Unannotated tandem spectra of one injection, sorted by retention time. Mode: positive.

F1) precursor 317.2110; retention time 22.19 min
149.001	13
149.966	14
162.136	4
175.059	13
176.069	19
190.189	5
254.209	7
271.217	6
272.116	100
300.081	14

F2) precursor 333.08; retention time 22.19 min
271.177	7
273.096	9
276.235	7
277.155	10
287.156	16
289.267	10
297.260	8
305.108	11
314.065	9
315.130	100

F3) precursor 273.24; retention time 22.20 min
203.037	10
213.125	13
214.089	11
227.235	18
229.279	12
231.022	18
241.004	13
245.154	29
255.094	100
255.885	18

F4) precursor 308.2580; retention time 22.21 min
130.011	50
179.046	100
196.996	3
290.150	11
291.130	6

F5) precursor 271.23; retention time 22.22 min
193.093	7
211.175	6
213.124	7
217.174	11
225.183	12
227.183	6
229.026	7
235.186	55
243.213	8
253.103	100

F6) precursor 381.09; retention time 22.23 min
235.145	15
253.140	13
254.234	7
321.001	8
323.144	39
335.096	19
344.966	12
349.040	9
362.336	14
363.037	100

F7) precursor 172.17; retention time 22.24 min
88.942	9
89.910	3
115.999	35
130.124	100
130.916	3
154.040	4

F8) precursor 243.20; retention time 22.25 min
201.029	3
207.026	24
225.109	100

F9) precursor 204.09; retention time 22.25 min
125.983	62
138.005	14
144.083	4
162.069	4
167.920	31
176.092	6
186.001	100
188.859	3

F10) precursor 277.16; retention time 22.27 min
145.950	16
147.010	14
189.100	19
202.056	36
203.074	100
217.062	11
220.018	45
221.060	89
235.170	19
259.050	25

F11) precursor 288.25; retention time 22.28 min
228.138	4
232.138	4
235.159	7
242.141	5
242.954	4
253.084	79
260.034	4
270.201	32
271.055	100

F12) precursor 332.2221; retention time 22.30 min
203.102	3
212.043	4
251.237	3
258.196	4
268.208	10
276.134	100
286.150	6
297.067	5
314.208	19
315.137	4

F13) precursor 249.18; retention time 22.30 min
189.142	5
193.165	4
203.158	4
207.121	3
219.172	3
221.041	6
231.105	31
232.047	5
233.121	100
234.073	3

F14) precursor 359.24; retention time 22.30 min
205.183	5
256.235	5
313.186	15
314.138	8
315.227	12
316.793	5
323.254	17
327.237	9
341.191	100
342.200	19

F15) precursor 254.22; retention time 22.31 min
88.050	6
102.100	4
129.983	5
148.095	5
170.090	4
179.925	6
194.135	7
218.104	12
225.992	4
236.155	100

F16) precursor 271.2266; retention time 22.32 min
89.905	100
218.235	5
236.129	23
254.039	34

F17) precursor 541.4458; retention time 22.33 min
217.133	34
235.154	51
253.130	80
271.051	100
361.765	10
497.164	10
503.008	7
505.031	10
523.192	70
524.287	10

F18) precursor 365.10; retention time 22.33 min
200.977	8
220.130	37
238.093	24
318.283	9
319.131	12
321.009	8
329.282	14
346.221	39
347.074	100
348.288	12

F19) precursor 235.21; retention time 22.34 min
121.072	6
161.125	6
163.181	6
175.077	8
179.110	20
191.096	6
193.091	6
203.002	7
207.065	6
217.066	100

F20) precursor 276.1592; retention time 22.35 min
145.964	17
159.994	8
188.056	16
202.110	100
216.064	4
220.007	92
258.147	6
261.111	10

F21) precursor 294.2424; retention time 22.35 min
109.146	4
149.032	100
151.040	4
201.104	6
209.086	3
219.134	4
235.133	6
241.164	8
259.171	20
277.078	74

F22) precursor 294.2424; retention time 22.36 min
152.111	7
220.102	8
234.180	8
248.178	13
249.078	7
250.274	10
252.154	12
258.216	10
276.146	100
277.060	33

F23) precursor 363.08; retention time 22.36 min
167.155	9
218.139	22
235.190	24
305.149	20
317.083	10
318.244	9
327.118	16
344.082	28
345.064	100
346.022	9

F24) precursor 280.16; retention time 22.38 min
149.005	40
149.912	35
166.976	100
167.944	96
234.216	10
236.100	6
238.133	9
252.146	7
262.102	73
263.120	17

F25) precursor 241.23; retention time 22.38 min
129.001	5
181.124	11
185.147	12
195.082	8
199.043	11
200.204	6
205.102	16
213.136	12
223.056	100
224.223	10

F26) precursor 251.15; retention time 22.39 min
163.011	17
177.049	15
179.087	19
191.041	80
195.012	13
200.097	36
205.043	85
208.980	13
223.013	16
233.099	100

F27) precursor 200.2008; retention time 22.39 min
87.994	100
88.988	52
102.031	61
102.960	67
116.063	24
117.125	34
145.154	16
159.013	32
173.065	16
183.036	35

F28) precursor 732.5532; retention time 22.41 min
463.268	63
476.342	28
636.381	83
668.347	35
669.201	39
688.440	59
696.545	39
714.328	100
715.236	72
723.180	79

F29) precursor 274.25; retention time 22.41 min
90.075	16
203.909	9
214.179	10
216.240	11
228.130	18
229.179	20
246.227	21
256.043	100
257.004	20
274.249	39

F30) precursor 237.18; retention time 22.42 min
125.001	25
139.061	11
149.110	11
153.027	12
163.025	14
177.032	9
181.122	18
191.146	13
195.172	9
219.093	100

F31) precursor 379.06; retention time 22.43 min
223.119	5
233.000	5
235.124	88
251.036	10
252.016	100
334.167	4
335.299	4
343.098	8
360.162	17
361.049	45

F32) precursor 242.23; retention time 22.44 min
161.154	5
167.931	6
172.014	7
182.098	9
196.109	10
197.942	12
214.192	14
224.144	100
225.169	17
227.198	8

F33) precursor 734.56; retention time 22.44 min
423.339	20
426.977	22
431.420	25
455.339	22
604.078	43
680.498	28
690.314	20
716.011	100
716.750	49
723.034	50

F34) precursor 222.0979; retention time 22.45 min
87.974	7
116.085	9
130.090	16
148.015	79
163.046	14
178.115	11
180.137	15
194.151	6
203.130	7
204.114	100

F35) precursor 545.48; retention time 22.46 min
255.120	28
403.107	15
417.313	18
418.003	13
481.129	14
485.078	16
500.035	27
509.103	19
527.129	100
528.045	30

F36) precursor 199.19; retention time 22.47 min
68.957	10
80.882	9
96.948	10
97.912	11
111.985	11
152.986	10
163.037	16
171.188	19
181.069	100
184.026	9

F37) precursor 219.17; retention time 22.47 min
109.067	24
121.083	21
134.952	56
148.961	58
161.010	22
163.123	48
177.071	41
191.038	29
201.052	100
203.135	62

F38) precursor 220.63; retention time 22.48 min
149.087	20
175.092	18
177.100	30
178.090	42
179.029	24
192.061	24
193.110	30
201.984	100
203.054	83
204.050	37

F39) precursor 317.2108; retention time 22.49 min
174.990	9
211.167	14
215.043	14
233.200	6
243.119	12
253.157	35
261.009	9
271.125	100
281.242	5
299.151	58

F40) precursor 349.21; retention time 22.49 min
277.177	7
289.206	7
295.290	19
303.166	8
304.152	4
313.135	12
321.167	4
331.082	100
332.144	7

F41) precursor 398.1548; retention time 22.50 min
335.302	21
336.734	19
351.718	25
352.392	27
353.129	28
362.232	16
366.198	16
379.115	17
380.164	100
380.967	25

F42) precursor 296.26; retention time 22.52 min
130.111	8
236.212	20
237.091	12
250.129	21
251.113	8
254.256	18
255.212	19
260.143	10
278.036	100
279.215	40

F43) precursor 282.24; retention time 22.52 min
124.988	9
128.102	46
130.097	100
152.920	63
221.177	6
222.004	6
236.167	12
240.992	5
264.106	52
265.228	11

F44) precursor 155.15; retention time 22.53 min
72.885	100
109.111	7
113.026	8
113.920	37
127.075	11
137.120	24
137.978	3

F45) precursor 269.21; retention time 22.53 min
123.024	4
179.173	4
198.968	6
213.083	5
223.274	14
227.191	8
233.125	15
241.208	9
251.087	100
252.026	9

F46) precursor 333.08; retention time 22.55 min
271.156	10
273.096	11
286.247	8
287.147	16
288.214	5
289.242	10
297.067	18
305.003	13
314.132	19
315.075	100

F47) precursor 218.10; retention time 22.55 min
126.019	45
167.964	61
176.055	21
176.932	26
186.099	58
189.115	25
190.020	29
200.015	100
201.039	18
203.012	25

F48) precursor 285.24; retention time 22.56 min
197.149	5
227.147	10
239.183	7
241.108	8
242.301	5
249.016	10
253.133	4
257.250	8
267.113	100
268.100	6

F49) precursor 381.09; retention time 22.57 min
181.165	6
217.130	12
235.120	12
253.016	10
306.966	5
308.910	14
335.295	14
345.175	8
362.206	6
363.055	100

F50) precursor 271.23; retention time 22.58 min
197.227	5
217.080	5
225.097	10
228.974	6
229.928	4
235.188	39
243.144	11
253.109	100
254.150	6

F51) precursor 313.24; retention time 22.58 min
231.184	6
253.167	6
254.100	7
267.125	15
268.140	10
271.079	8
277.105	17
285.022	9
295.066	100
296.152	6

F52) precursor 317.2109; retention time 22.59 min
216.084	9
220.046	9
223.093	11
244.194	11
246.089	9
254.216	13
272.022	58
282.170	11
300.208	100
301.108	14

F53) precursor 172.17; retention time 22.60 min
59.916	4
89.009	4
89.879	4
115.991	40
130.058	100
154.150	10

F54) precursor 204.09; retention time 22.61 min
125.874	56
138.081	11
144.030	5
161.191	3
162.015	4
167.988	32
176.038	6
185.930	100
189.077	3

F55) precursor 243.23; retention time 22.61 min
82.982	4
183.134	5
197.041	4
197.987	3
199.239	3
201.159	10
207.151	13
215.112	5
225.059	100
226.028	6

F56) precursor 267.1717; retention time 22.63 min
98.894	21
154.890	32
210.885	100
249.128	14

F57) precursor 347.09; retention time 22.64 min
174.132	6
177.085	21
201.154	7
214.194	4
219.106	23
220.044	10
301.216	8
311.210	7
328.155	19
329.187	100

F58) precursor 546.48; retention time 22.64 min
256.318	23
419.281	23
483.523	15
489.231	13
501.161	21
502.434	13
503.043	21
528.076	100
528.861	23
529.455	13

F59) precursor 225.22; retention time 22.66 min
83.022	10
95.002	14
97.082	13
109.026	15
110.914	11
123.017	12
151.097	13
164.943	8
183.071	8
207.106	100

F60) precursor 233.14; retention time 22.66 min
163.148	4
172.945	4
176.976	100
186.038	6
190.100	4
191.058	46
204.125	4
205.079	15
215.204	19
218.101	6

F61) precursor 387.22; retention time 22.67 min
229.010	4
257.163	7
285.100	8
327.061	3
331.116	100
341.158	10
343.257	8
351.169	5
359.253	25
369.145	25

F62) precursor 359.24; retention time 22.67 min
146.131	21
147.077	8
299.092	6
313.117	14
314.208	5
315.131	6
323.191	14
326.947	5
341.109	100
342.138	14

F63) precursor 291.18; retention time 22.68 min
151.044	17
163.076	17
189.002	19
203.020	53
205.066	49
217.066	51
219.108	19
231.087	18
249.241	87
273.084	100

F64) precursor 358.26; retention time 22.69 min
146.078	100
299.061	12
303.014	5
312.160	7
313.112	12
322.866	7
330.160	5
339.182	8
340.157	53
341.108	27

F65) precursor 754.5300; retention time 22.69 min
453.093	12
490.955	9
571.225	32
695.373	100
718.184	16
718.984	10
736.098	25
736.651	14
737.172	18
745.996	9

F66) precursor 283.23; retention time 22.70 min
155.073	10
195.012	6
211.207	9
227.135	6
237.233	15
241.119	10
247.070	22
251.001	17
255.196	11
265.069	100

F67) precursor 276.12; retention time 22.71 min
174.046	8
216.103	11
220.190	37
230.080	21
232.078	21
234.148	11
248.042	11
258.105	100
261.267	8
276.116	62

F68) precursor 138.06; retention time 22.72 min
81.105	3
95.947	100
96.880	37
110.033	17
111.113	4
121.090	17

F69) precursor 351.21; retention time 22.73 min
287.182	5
289.220	7
293.257	5
295.108	7
305.194	13
315.079	19
323.144	4
332.167	9
333.085	100
334.016	4

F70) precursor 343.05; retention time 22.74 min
187.119	20
198.131	13
215.146	63
216.105	42
297.031	15
301.082	17
315.024	38
324.162	20
325.088	100
326.145	15

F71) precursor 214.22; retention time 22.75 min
74.037	3
130.027	100
158.175	32
167.992	5
172.802	13
196.003	18

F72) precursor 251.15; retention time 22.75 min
148.960	9
163.049	14
177.128	14
179.029	18
191.039	77
200.058	35
204.997	91
215.137	14
223.145	13
233.020	100

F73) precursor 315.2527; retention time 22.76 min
187.067	8
241.083	14
254.995	11
269.105	15
271.024	8
279.216	10
283.116	8
287.204	8
297.058	100
298.094	14

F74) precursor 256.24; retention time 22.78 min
142.987	3
172.053	6
186.053	6
200.148	5
219.172	4
220.097	33
237.240	15
238.146	100

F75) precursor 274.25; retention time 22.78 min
168.108	7
196.067	15
212.117	8
214.035	9
228.110	22
229.988	14
230.984	6
232.228	21
256.132	100
257.222	17

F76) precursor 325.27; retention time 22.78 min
151.044	7
196.963	29
268.130	25
269.154	100
271.325	6
279.086	9
281.102	6
289.091	19
307.104	77
308.096	10

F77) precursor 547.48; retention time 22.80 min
256.215	16
257.159	32
419.161	32
420.996	17
459.563	13
502.178	40
503.146	27
510.835	15
529.116	100
529.950	18

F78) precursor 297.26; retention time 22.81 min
228.094	17
237.208	8
239.158	8
240.980	9
251.112	10
256.113	8
261.278	11
269.144	8
279.146	100
280.294	10

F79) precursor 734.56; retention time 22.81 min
400.153	23
559.098	20
615.149	28
639.252	25
672.519	32
698.215	47
699.239	27
716.349	100
717.187	23
726.716	42

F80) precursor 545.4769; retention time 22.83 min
219.199	15
237.219	15
255.061	100
273.031	6
526.928	9
528.261	6

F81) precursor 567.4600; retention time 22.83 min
295.231	16
397.353	5
439.163	5
522.397	6
523.326	14
531.220	21
532.215	7
540.030	6
549.254	100
550.207	18

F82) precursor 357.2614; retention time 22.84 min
211.075	9
230.259	8
301.082	9
311.093	18
312.045	11
314.223	10
315.038	8
321.125	19
339.193	100
340.173	15

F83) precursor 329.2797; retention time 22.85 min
113.959	49
130.093	100
156.025	81
157.989	12
200.005	26
269.071	22
287.237	72
293.109	3
301.231	3
311.053	22

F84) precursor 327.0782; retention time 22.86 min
153.004	17
171.130	15
214.998	100
228.026	28
229.071	34
232.922	100
251.004	19
291.107	23
308.184	26
309.092	69

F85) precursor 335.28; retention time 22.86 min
133.083	8
177.155	8
195.017	100
261.167	7
275.122	9
279.086	6
289.014	9
299.192	5
317.075	57
318.230	11

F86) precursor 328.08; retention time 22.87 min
214.975	22
216.055	25
230.062	20
232.854	19
234.086	22
282.271	12
292.132	19
300.200	11
309.254	42
310.119	100

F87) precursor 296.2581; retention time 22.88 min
241.027	27
250.216	19
251.096	13
254.210	16
255.153	33
260.199	15
261.164	18
268.031	13
278.160	100
279.080	68

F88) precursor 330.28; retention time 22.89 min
113.924	49
114.993	10
130.082	100
131.095	39
156.037	68
157.105	28
199.851	20
201.065	10
287.211	48
288.260	38

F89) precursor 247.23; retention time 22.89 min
89.024	7
107.017	43
124.085	8
187.040	10
201.083	19
203.104	9
205.026	10
219.170	12
229.008	100
230.054	20

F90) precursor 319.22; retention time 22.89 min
193.158	10
233.036	6
257.113	10
259.004	8
273.173	26
275.252	6
283.202	16
287.113	7
301.143	100
302.124	12

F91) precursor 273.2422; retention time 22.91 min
213.214	15
227.264	8
228.161	7
229.174	7
230.773	7
231.285	7
245.156	10
255.169	100
256.123	11
264.709	6

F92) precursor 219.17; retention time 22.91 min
121.007	8
135.128	9
149.005	7
161.094	6
163.000	7
177.063	8
191.059	5
201.124	17
203.117	100

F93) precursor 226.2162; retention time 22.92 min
96.886	38
99.875	9
130.087	100
156.057	82
184.958	5
208.112	20
209.087	6

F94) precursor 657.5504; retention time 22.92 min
307.146	18
481.180	20
529.263	42
613.185	22
614.273	17
621.286	21
624.926	18
638.389	20
639.165	100
640.203	20

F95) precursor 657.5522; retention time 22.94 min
401.324	32
476.278	32
487.826	31
596.396	68
622.772	34
631.436	47
639.819	45
640.435	100
641.256	88
650.081	32

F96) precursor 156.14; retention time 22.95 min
56.922	71
73.014	4
73.949	7
99.874	100
109.878	8
113.988	25
127.968	4
137.961	30

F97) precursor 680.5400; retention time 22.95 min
351.263	100
352.189	88
553.115	8
618.208	8
624.109	6
634.937	8
636.310	6
647.612	6
662.264	15
662.989	9

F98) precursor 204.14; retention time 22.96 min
125.934	48
138.105	9
144.061	4
147.973	8
162.064	6
167.935	32
185.985	78
186.935	5
189.073	100

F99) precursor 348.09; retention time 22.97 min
136.020	5
148.114	5
174.087	4
191.197	5
192.051	4
219.087	49
220.089	100
221.060	6
329.224	11
330.141	12

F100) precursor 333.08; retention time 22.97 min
255.179	5
261.204	5
271.136	8
273.003	5
287.160	8
289.193	8
297.058	13
305.209	7
314.170	16
315.119	100

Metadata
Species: Ircinia campana
Instrument: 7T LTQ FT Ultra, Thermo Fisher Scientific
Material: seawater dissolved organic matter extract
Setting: near-shore hard bottom reef
Treatment: exhalent seawater
Method: reverse phase LC, positive ESI, FT-ICR
Project: MetaboLights MTBLS281 - GNPS Sponge exhalent seawater contains a unique chemical profile of dissolved organic matter
